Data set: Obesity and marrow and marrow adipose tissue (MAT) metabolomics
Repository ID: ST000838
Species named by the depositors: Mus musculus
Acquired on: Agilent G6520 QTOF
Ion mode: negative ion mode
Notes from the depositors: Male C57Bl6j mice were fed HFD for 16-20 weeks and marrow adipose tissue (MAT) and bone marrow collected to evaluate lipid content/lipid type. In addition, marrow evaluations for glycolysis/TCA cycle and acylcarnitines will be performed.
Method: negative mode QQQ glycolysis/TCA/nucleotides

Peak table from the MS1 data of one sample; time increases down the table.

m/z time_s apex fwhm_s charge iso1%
241.219 2054 9.4e2 29 - -
297.029 2054 9.0e2 28 - -
433.295 2054 7.3e2 26 - -
209.065 2055 1.1e3 19 - -
389.120 2055 8.6e2 42 - -
330.089 2055 7.2e2 40 - -
501.265 2056 1.0e3 49 - -
272.890 2056 8.5e2 11 - -
394.982 2056 6.8e2 12 - -
337.902 2057 1.2e3 77 - -
325.187 2058 9.7e2 19 - -
156.945 2058 7.3e2 34 - -
255.826 2058 7.3e2 9 - -
380.908 2058 6.7e2 24 - -
309.104 2059 6.9e2 16 - -
198.958 2060 9.5e2 23 - -
502.257 2061 7.6e2 18 - -
285.103 2062 1.2e3 37 - -
209.069 2062 1.1e3 15 - -
272.887 2062 9.8e2 87 - -
529.291 2062 8.6e2 50 - -
444.240 2062 8.4e2 17 - -
331.924 2063 6.7e2 24 - -
325.184 2064 1.1e3 16 - -
227.202 2064 9.4e2 14 - -
473.269 2064 6.7e2 5 - -
365.032 2065 9.0e2 59 - -
329.926 2066 7.0e2 59 - -
294.890 2067 7.6e2 7 - -
389.020 2067 7.5e2 9 - -
317.093 2068 8.0e2 12 - -
230.990 2069 1.1e3 25 - -
255.824 2069 7.6e2 19 - -
177.045 2071 1.2e3 10 - -
517.282 2071 7.7e2 26 - -
388.138 2072 1.2e3 8 - -
250.044 2072 1.1e3 11 - -
111.002 2072 7.0e2 10 - -
372.143 2073 6.7e2 13 - -
505.276 2075 7.8e2 13 - -
502.262 2077 6.7e2 9 - -
241.218 2078 8.4e2 20 - -
325.183 2079 9.3e2 7 - -
227.204 2079 8.8e2 17 - -
253.219 2081 7.1e2 55 - -
285.050 2081 6.9e2 19 - -
209.066 2083 1.1e3 16 - -
257.930 2085 1.2e3 9 - -
488.274 2085 9.1e2 18 - -
250.040 2087 1.1e3 8 - -
250.978 2087 9.4e2 9 - -
389.123 2087 8.6e2 17 - -
136.938 2089 8.8e2 13 - -
270.902 2090 8.4e2 9 - -
294.896 2091 6.7e2 6 - -
529.285 2094 6.7e2 7 - -
253.017 2096 1.1e3 6 - -
389.126 2096 9.5e2 14 - -
